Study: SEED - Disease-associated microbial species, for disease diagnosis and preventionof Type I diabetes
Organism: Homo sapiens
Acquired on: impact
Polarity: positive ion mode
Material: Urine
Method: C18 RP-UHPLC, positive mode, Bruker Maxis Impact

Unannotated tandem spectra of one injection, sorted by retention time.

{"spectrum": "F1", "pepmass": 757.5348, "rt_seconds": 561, "mz": [757.5341,755.5743,754.5235,755.5270,175.1357,117.0926,563.3848,389.2569,447.2983,505.3438], "intensity": [999,23,22,14,9,8,8,7,7,6]}

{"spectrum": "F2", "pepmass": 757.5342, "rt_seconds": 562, "mz": [757.5345,755.5759,755.5295,754.5190,505.3430,175.1351,389.2580,621.4256,447.3025,117.0935], "intensity": [999,14,11,11,9,8,7,6,5,5]}

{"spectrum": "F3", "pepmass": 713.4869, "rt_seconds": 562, "mz": [713.4893,711.5532,438.2939,711.4952,467.3188,447.3012,409.2766,496.3379,690.9836,389.2547], "intensity": [999,44,41,41,38,37,36,33,33,33]}

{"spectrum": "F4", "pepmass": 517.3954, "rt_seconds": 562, "mz": [261.1507,517.3946,262.1541,515.3907,361.2810], "intensity": [999,599,224,84,30]}

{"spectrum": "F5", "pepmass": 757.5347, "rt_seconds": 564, "mz": [757.5340,755.5762,447.3001,563.3852,389.2592,505.3445,621.4285,175.1352,117.0934,186.1274], "intensity": [999,12,8,8,7,7,7,6,5,5]}

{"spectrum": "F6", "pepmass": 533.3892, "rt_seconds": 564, "mz": [533.3908,531.3957,530.3868,277.1461,337.1107,512.6805], "intensity": [999,277,16,13,12,11]}

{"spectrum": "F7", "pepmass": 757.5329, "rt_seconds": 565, "mz": [757.5333,447.3009,505.3430,755.5743,563.3872,389.2575,679.4727,621.4302], "intensity": [999,9,8,6,6,6,5,5]}

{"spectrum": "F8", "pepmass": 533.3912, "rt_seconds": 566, "mz": [533.3906,531.3953,249.1131,90.9796,226.9561,282.2832,513.3470,512.6884,531.2966], "intensity": [999,216,10,9,9,7,7,7,7]}

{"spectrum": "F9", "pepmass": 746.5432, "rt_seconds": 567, "mz": [725.8443,725.5103,726.1783,726.5120,505.3430,447.3008,389.2585,563.3843,117.0924,175.1364], "intensity": [999,879,632,355,323,309,278,270,248,235]}

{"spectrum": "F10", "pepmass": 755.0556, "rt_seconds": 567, "mz": [505.3436,447.2991,563.3871,389.2574,621.4283,117.0930,753.5106,679.4728,751.5248,313.2059], "intensity": [999,974,941,931,820,780,752,611,563,531]}

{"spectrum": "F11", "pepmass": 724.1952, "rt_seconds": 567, "mz": [720.9975,721.5021,720.4966,467.3159,409.2759,496.3405,380.2538,438.2976,679.4706,505.3403], "intensity": [999,823,786,396,338,276,269,260,237,227]}

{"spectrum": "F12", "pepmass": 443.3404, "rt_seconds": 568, "mz": [443.3408,440.5163,401.3036,441.3247,315.1006,389.1828,259.0359,179.0688,233.0846,333.1173], "intensity": [999,71,53,47,44,42,38,35,32,32]}

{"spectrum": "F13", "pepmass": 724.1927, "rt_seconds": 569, "mz": [720.9982,721.4995,720.4984,496.3392,467.3184,409.2737,447.3002,438.2993,380.2528,505.3482], "intensity": [999,815,712,270,258,249,227,209,200,198]}

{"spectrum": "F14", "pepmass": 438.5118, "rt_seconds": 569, "mz": [438.5112,270.3162,436.2910], "intensity": [999,23,18]}

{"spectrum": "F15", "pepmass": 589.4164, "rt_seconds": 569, "mz": [589.4191,587.5567,587.3992,333.1733,586.4876,335.2216,586.4328,586.3887,223.0950,587.9139], "intensity": [999,205,175,75,59,50,45,42,36,32]}

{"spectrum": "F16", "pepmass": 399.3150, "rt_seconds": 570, "mz": [399.3148,397.2978,382.4091,156.1401], "intensity": [999,41,26,24]}

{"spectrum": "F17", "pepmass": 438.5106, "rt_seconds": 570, "mz": [438.5107,436.2853,242.2876,270.3152,435.2784], "intensity": [999,23,20,19,18]}

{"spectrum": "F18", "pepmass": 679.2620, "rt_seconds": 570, "mz": [365.1421,337.1103,366.1458,677.4836,338.1143,367.1462,676.4611,676.4982], "intensity": [999,506,206,125,101,64,34,32]}

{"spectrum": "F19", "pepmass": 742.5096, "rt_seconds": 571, "mz": [742.5090,725.5168,739.5759,725.8473,740.5789,401.3083,740.5252,447.2990,505.3440,720.0115], "intensity": [999,122,117,97,92,68,43,42,31,25]}

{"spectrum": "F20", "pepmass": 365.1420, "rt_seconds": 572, "mz": [365.1409,158.9669,90.9771,243.1030,226.9562,105.0338,163.0779,184.8869], "intensity": [999,183,171,69,57,32,30,29]}

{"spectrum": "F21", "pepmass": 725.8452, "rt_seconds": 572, "mz": [725.8456,438.2939,467.3202,409.2740,380.2504,447.3011,679.4713,496.3394,525.3639,563.3856], "intensity": [999,18,15,14,11,11,10,10,10,10]}

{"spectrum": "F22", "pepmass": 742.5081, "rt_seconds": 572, "mz": [742.5085,739.5782,725.5112,725.8408,740.5823,401.3060,719.5096,447.2996,726.1761,563.3903], "intensity": [999,96,87,59,56,47,26,18,17,16]}

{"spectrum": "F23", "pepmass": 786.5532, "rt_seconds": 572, "mz": [786.5546,783.6066,784.6107,757.5369,784.5423,621.4323,563.3886,737.5082,175.1345,758.0314], "intensity": [999,43,17,14,9,8,8,7,7,7]}

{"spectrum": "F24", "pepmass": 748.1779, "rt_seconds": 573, "mz": [725.8472,725.5096,726.1804,726.5150,745.5299,745.1947,744.8539,726.8477,744.5239,745.8651], "intensity": [999,876,800,415,210,186,161,157,111,85]}

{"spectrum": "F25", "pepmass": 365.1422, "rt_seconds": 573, "mz": [365.1430,90.9771,158.9655,243.1014,226.9569,363.2158,105.0333,161.0226], "intensity": [999,236,135,86,62,37,36,32]}

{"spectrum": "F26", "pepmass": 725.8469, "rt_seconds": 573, "mz": [725.8464,467.3177,447.2982,409.2765,438.2963,496.3384,380.2515,554.3829,389.2556,438.7993], "intensity": [999,16,15,14,14,12,12,11,10,9]}

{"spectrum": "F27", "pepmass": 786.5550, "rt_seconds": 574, "mz": [786.5554,783.6020,784.6163,389.2566,621.4330,505.3405,563.3850,117.0914,447.3013,175.1344], "intensity": [999,18,11,9,8,7,7,7,6,6]}

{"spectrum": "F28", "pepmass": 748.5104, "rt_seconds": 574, "mz": [725.8464,725.5115,726.1808,726.5161,745.1915,745.5330,744.8577,726.8497,745.8629,746.5371], "intensity": [999,923,673,320,210,175,154,102,70,62]}

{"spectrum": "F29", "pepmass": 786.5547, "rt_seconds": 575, "mz": [786.5552,783.6060,505.3419,447.3014,563.3847,117.0922,389.2581,621.4285,175.1350,784.6060], "intensity": [999,11,9,8,7,7,7,6,5,5]}

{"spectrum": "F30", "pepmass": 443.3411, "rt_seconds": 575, "mz": [443.3432,389.1779,441.3264,440.5157,315.1049,179.0707,90.9793], "intensity": [999,48,41,35,30,29,21]}

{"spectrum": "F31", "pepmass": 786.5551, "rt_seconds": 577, "mz": [786.5550,505.3427,447.2994,389.2585,563.3865,117.0925,783.6074], "intensity": [999,7,7,7,6,6,5]}

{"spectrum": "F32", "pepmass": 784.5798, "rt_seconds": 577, "mz": [447.3002,563.3868,621.4310,389.2581,505.3426,679.4737,117.0925,175.1351,737.5123,186.1265], "intensity": [999,914,890,847,821,821,615,541,511,457]}

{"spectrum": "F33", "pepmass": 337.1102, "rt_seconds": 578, "mz": [337.1103,335.1871], "intensity": [999,186]}

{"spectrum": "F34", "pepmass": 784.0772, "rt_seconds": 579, "mz": [447.3007,505.3434,563.3876,621.4271,389.2571,117.0924,186.1265,679.4725,737.5122,233.1777], "intensity": [999,929,802,718,697,617,554,542,458,373]}

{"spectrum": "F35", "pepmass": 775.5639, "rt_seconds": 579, "mz": [772.0319,772.5338,447.3006,389.2584,563.3867,117.0925,505.3427,621.4293,175.1352,679.4717], "intensity": [999,929,760,626,595,573,565,544,457,389]}

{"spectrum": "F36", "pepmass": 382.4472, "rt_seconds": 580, "mz": [382.4474,186.2268], "intensity": [999,39]}

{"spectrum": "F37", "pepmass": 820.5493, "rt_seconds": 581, "mz": [786.5553,787.0577,787.5589,788.0594,785.5469,786.0479,817.5684,816.5760,788.5586,803.2373], "intensity": [999,825,551,173,128,91,57,47,46,33]}

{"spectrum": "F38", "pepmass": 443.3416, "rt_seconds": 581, "mz": [443.3409,440.5175,389.1770,315.1030,179.0685,441.3335,240.9253,259.0370], "intensity": [999,89,50,48,46,25,22,19]}

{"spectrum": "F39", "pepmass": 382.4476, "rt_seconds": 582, "mz": [382.4476,381.1412], "intensity": [999,33]}

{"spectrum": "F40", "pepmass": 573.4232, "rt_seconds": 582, "mz": [317.1765,573.4195,319.1924,318.1814,571.4055,337.1086,315.1641,261.1095,365.1405], "intensity": [999,436,207,163,129,125,57,45,38]}

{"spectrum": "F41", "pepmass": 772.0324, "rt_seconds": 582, "mz": [772.0330,226.9562,725.8445,725.5118,726.1797,770.5292,769.5372,769.2001,447.3014,712.5967], "intensity": [999,117,114,109,82,71,71,51,46,46]}

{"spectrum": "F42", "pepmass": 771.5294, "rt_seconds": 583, "mz": [771.5311,725.8450,725.5090,769.5356,226.9553,712.5997,769.1988,726.1835,768.8674,726.5156], "intensity": [999,69,64,55,53,50,49,43,39,33]}

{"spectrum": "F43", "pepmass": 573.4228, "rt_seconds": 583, "mz": [317.1766,573.4211,318.1799,319.1908,337.1115,315.1627,571.4053,261.1158,365.1396], "intensity": [999,398,203,150,98,78,57,52,30]}

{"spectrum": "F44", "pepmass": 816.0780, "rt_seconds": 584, "mz": [816.0773,786.5542,787.0542,814.5650,787.5530,785.5464,786.0483,813.5649,117.0921,813.5171], "intensity": [999,89,72,44,25,20,17,15,13,12]}

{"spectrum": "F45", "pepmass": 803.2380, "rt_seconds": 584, "mz": [803.2379,772.0334,771.5284,738.5645,801.5587,772.5422,447.2942,389.2570,795.5628,505.3434], "intensity": [999,88,78,62,45,37,33,31,29,25]}

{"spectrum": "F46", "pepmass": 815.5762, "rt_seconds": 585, "mz": [815.5767,786.5552,787.0560,563.3861,447.3026,813.6068,621.4301,505.3417,117.0904,679.4794], "intensity": [999,17,16,10,10,10,9,8,7,7]}

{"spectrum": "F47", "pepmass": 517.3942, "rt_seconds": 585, "mz": [233.1186,517.3931,235.1326,234.1230,514.5422,158.9684,515.4131,251.1337,515.3802,514.4280], "intensity": [999,352,137,134,47,41,37,36,36,35]}

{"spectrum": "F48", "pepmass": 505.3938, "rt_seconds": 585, "mz": [505.3937,503.3590,184.8887,503.3260], "intensity": [999,67,63,41]}

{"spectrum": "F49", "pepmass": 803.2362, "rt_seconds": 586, "mz": [803.2370,771.5334,447.3004,505.3437,772.0311,801.5518,389.2576,117.0930,175.1354,563.3857], "intensity": [999,67,57,51,51,50,47,40,37,36]}

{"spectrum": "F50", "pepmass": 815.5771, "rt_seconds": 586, "mz": [815.5772,505.3440,447.3008,563.3891,621.4290,389.2579,679.4742,175.1361], "intensity": [999,9,8,8,7,6,6,5]}

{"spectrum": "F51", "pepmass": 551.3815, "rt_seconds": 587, "mz": [551.3812,415.3222,142.9407,549.4182,548.4069,416.3230,549.8791,338.1133,240.9196,170.1562], "intensity": [999,90,70,27,24,20,13,12,11,10]}

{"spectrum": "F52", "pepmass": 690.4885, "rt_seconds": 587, "mz": [690.4857,415.3262,687.5447,687.4918,226.9555,688.4863,216.9219,487.3431,552.5516,416.3249], "intensity": [999,115,99,98,88,87,45,44,40,40]}

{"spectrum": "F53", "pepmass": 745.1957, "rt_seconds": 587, "mz": [745.1957,725.8447,725.5123,726.1816,726.5148,741.5966,742.6031,726.8470,743.5900,742.5104], "intensity": [999,983,915,488,262,215,133,83,75,72]}

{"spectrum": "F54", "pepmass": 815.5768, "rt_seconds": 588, "mz": [815.5771,563.3865,447.3005,505.3423,117.0922,679.4741,621.4309,389.2562], "intensity": [999,9,8,8,7,7,7,6]}

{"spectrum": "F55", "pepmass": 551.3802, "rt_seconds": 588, "mz": [551.3821,142.9409,415.3234,338.1142,416.3239,549.4188,389.2514,505.3416,117.0936,331.2195], "intensity": [999,63,50,9,9,9,8,6,6,5]}

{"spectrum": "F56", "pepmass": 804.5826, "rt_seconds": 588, "mz": [802.9036,505.3420,447.2990,389.2578,621.4291,563.3856,117.0927,737.5151,175.1356,679.4729], "intensity": [999,149,131,123,103,100,96,89,88,77]}

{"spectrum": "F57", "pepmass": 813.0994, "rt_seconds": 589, "mz": [621.4277,505.3438,389.2564,679.4765,563.3849,447.3003,175.1355,117.0930,737.5153,795.5594], "intensity": [999,798,793,783,734,712,660,640,639,539]}

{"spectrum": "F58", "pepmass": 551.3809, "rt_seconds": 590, "mz": [551.3806,142.9404,415.3209,389.2614,549.4232,549.4030,505.3486], "intensity": [999,52,11,8,8,6,6]}

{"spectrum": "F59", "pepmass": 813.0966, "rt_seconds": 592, "mz": [505.3440,621.4308,447.3006,563.3863,679.4736,737.5176,389.2559,186.1272,233.1801,117.0918], "intensity": [999,927,859,859,803,775,746,559,510,504]}

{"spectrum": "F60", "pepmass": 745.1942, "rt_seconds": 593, "mz": [745.1943,725.8466,725.5117,726.1806,726.5121,741.5970,742.6016,743.5342,726.8483,742.5131], "intensity": [999,249,245,189,78,70,56,32,27,24]}

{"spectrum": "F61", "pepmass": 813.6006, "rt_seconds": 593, "mz": [505.3419,679.4720,447.3021,563.3889,621.4281,389.2563,737.5150,117.0918,157.1058,175.1359], "intensity": [999,825,760,736,718,718,685,638,463,433]}

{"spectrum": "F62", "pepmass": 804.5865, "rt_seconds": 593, "mz": [801.0556,802.9023,801.5558,800.5507,802.0574,447.3006,505.3457,802.5578,117.0925,679.4740], "intensity": [999,984,656,262,221,113,105,103,95,90]}

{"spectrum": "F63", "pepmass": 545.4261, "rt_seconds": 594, "mz": [261.1500,545.4261,337.1090,262.1573,447.3008,438.2960,389.2560,380.2524,380.7597,505.3521], "intensity": [999,846,241,233,98,93,88,64,54,54]}

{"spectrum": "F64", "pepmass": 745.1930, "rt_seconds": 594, "mz": [745.1931,725.8448,725.5126,726.1799,741.5974,742.6008,726.5150,743.5490,726.8508,409.2740], "intensity": [999,180,149,103,44,38,34,22,21,19]}

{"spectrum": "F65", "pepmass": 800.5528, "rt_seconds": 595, "mz": [800.5521,563.3868,447.3027,505.3428,389.2571,117.0931,621.4268,679.4674,797.5678,186.1271], "intensity": [999,43,43,37,33,30,30,30,27,25]}

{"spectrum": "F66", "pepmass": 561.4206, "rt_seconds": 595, "mz": [561.4213,559.4028,559.5239,158.9654,226.9547,240.9210,218.9231,90.9773,275.1264], "intensity": [999,80,61,42,39,33,30,23,16]}

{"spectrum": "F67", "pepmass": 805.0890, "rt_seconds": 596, "mz": [803.2370,802.9024,803.5716,801.5544,802.0590,801.0547,802.5604,563.3828,447.3013,737.5148], "intensity": [999,757,736,396,187,138,112,44,40,40]}

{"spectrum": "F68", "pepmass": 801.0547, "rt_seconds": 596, "mz": [801.0543,799.5464,447.2965,117.0932,389.2555,745.1956,175.1339,679.4752,505.3427,797.5930], "intensity": [999,79,40,31,30,29,28,28,24,24]}

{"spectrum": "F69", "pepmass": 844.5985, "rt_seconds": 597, "mz": [844.5974,815.5760,816.0748,816.5828,841.5980,841.9327,842.6083,795.5632,842.2604,447.2998], "intensity": [999,64,51,20,18,15,11,10,9,9]}

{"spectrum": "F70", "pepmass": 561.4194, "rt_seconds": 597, "mz": [561.4213,559.4085,559.5295,158.9660,226.9544,275.1255,218.9238,559.4888,337.1136,240.9211], "intensity": [999,32,30,28,26,22,17,12,11,11]}

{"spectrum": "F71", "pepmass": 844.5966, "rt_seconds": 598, "mz": [844.5974,815.5768,816.0858,795.5584,563.3879,679.4670,389.2579,621.4271,505.3390,841.6019], "intensity": [999,18,11,9,8,8,8,7,7,7]}

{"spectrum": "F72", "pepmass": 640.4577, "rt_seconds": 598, "mz": [640.4568,637.4540,638.4581,158.9670,226.9546,637.9562,469.3319,209.0825,325.2033,638.9542], "intensity": [999,186,118,56,54,54,53,47,47,43]}

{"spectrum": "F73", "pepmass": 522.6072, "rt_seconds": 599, "mz": [522.6061,519.4098,520.4148,519.3375,236.2373,519.8432,270.3209,184.8902,520.5913,520.3458], "intensity": [999,171,67,58,46,41,38,33,30,25]}

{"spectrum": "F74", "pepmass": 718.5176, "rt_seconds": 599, "mz": [715.4841,467.3137,496.3397,538.5310,718.5131,409.2744,438.3018,164.9235,389.2584,226.9531], "intensity": [999,836,823,761,756,647,640,615,596,585]}

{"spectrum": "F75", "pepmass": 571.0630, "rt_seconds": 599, "mz": [571.0634,315.1635,337.1110,164.9220,447.3008,261.1149,226.9535,505.3504,569.4901,563.3783], "intensity": [999,29,14,8,8,8,7,6,6,6]}

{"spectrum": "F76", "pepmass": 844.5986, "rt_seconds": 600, "mz": [844.5980,447.3006,563.3880,621.4271,389.2553,505.3443,117.0924,679.4698], "intensity": [999,9,8,7,6,6,5,5]}

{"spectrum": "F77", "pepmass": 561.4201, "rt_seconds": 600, "mz": [561.4203,429.3365,447.3026,389.2580,438.2943,559.4045,226.9546,313.2061,559.4432,430.3404], "intensity": [999,169,71,58,53,48,37,37,35,30]}

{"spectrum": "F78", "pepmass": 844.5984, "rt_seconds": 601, "mz": [844.5972,563.3855,621.4287,447.2995,505.3427,737.5142,679.4713], "intensity": [999,8,7,7,7,6,6]}

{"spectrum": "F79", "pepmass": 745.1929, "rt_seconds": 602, "mz": [745.1932,262.2571,725.8456,725.5078,726.1779,741.5835,438.2962,726.5168,467.3177,742.5917], "intensity": [999,44,40,39,26,18,17,15,15,12]}

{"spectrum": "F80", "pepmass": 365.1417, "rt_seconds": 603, "mz": [365.1422,90.9775,158.9658,226.9579,243.1013,363.2252,161.0204,184.8947], "intensity": [999,406,285,88,58,31,27,22]}

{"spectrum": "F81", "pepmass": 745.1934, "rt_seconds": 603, "mz": [745.1926,725.5134,725.8442,726.1815,262.2567,438.2941,525.3555,447.2998,737.5089,467.3129], "intensity": [999,35,26,24,16,15,11,10,10,10]}

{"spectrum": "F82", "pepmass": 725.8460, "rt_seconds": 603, "mz": [725.8445,447.2919,226.9537,380.2529,723.5663,723.5211,389.2572,467.3275,723.4731,496.8425], "intensity": [999,16,14,14,12,10,10,10,10,10]}

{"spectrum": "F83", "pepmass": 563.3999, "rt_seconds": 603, "mz": [429.3377,226.9536,430.3409,158.9656,389.2562,447.2984,409.2740,561.4146,438.2941,380.2496], "intensity": [999,549,300,276,270,252,250,238,238,209]}

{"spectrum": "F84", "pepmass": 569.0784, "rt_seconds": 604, "mz": [226.9542,158.9665,430.3404,90.9775,447.2982,566.4045,389.2572,505.3436,315.1580,563.3851], "intensity": [999,758,310,281,237,196,186,166,124,118]}

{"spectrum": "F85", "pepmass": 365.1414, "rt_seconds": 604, "mz": [365.1414,90.9780,158.9649,226.9546,243.1041,363.2186,105.0366,161.0213,184.8906], "intensity": [999,301,170,68,65,36,31,21,21]}

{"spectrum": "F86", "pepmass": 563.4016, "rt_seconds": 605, "mz": [429.3387,158.9660,226.9554,447.2989,389.2555,430.3429,438.2967,561.4162,409.2727,429.2950], "intensity": [999,283,280,266,251,220,220,204,174,159]}

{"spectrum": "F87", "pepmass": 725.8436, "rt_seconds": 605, "mz": [725.8450,438.3025,723.5685,409.2665,723.4847,621.4284,389.2537,661.4706,226.9524,505.3459], "intensity": [999,23,20,17,14,14,14,13,13,13]}

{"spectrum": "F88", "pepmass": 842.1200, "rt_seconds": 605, "mz": [563.3862,621.4263,447.2987,505.3449,389.2561,679.4723,737.5148,117.0917,186.1270,795.5565], "intensity": [999,996,926,905,834,817,761,620,585,505]}

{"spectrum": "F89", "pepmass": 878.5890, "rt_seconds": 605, "mz": [844.5971,845.0988,845.6002,846.1035,844.0915,846.6018,843.5920], "intensity": [999,851,536,197,67,54,46]}

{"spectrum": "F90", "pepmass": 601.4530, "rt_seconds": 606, "mz": [317.1769,601.4517,318.1797,411.3675,412.3696,599.4407], "intensity": [999,306,173,130,46,37]}

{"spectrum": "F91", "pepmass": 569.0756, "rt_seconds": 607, "mz": [226.9547,158.9656,566.3945,90.9766,566.9036,430.3399,447.2967,389.2555,505.3412,563.3848], "intensity": [999,650,242,194,187,185,178,168,150,150]}

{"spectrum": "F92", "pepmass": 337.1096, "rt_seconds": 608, "mz": [337.1093,335.1884,267.1598], "intensity": [999,104,17]}

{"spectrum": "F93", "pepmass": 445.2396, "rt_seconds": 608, "mz": [443.3400,445.2389,179.0703,389.1764,315.1007,259.0382], "intensity": [999,128,56,56,44,36]}

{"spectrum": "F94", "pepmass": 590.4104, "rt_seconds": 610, "mz": [590.4094,457.3333,587.5576,588.5581,588.4123,587.4267,142.9396,571.0637,570.7227,588.4591], "intensity": [999,48,47,27,26,21,20,17,16,12]}

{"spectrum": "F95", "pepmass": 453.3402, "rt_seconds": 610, "mz": [187.0391,453.3368,188.0418,104.9931,451.2711,184.8896], "intensity": [999,102,94,70,52,45]}

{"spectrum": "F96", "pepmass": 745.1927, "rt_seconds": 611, "mz": [745.1935,409.2737,467.3154,438.2955,447.2992,380.2518,679.4710,496.3379,467.8174,525.3569], "intensity": [999,14,14,13,9,9,9,8,8,7]}

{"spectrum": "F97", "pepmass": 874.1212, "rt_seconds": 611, "mz": [874.1213,872.6116,844.5993,845.0997,621.4330,679.4760,505.3496,845.6057,186.1263], "intensity": [999,90,18,13,10,8,8,7,7]}

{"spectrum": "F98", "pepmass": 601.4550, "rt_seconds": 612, "mz": [317.1773,601.4520,411.3678,318.1795,319.1889,412.3748,599.4368,315.1625,226.9529,158.9657], "intensity": [999,370,349,202,133,91,90,82,74,67]}

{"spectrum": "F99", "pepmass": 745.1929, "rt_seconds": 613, "mz": [745.1926,496.3403,467.3154,438.2939,380.2516,447.2993,525.3603,409.2693,438.7970,554.3810], "intensity": [999,12,11,10,10,9,9,9,9,9]}

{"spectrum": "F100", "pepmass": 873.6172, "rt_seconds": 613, "mz": [873.6188,563.3853,621.4271,505.3422,117.0926,389.2551,679.4758], "intensity": [999,8,7,6,6,6,5]}
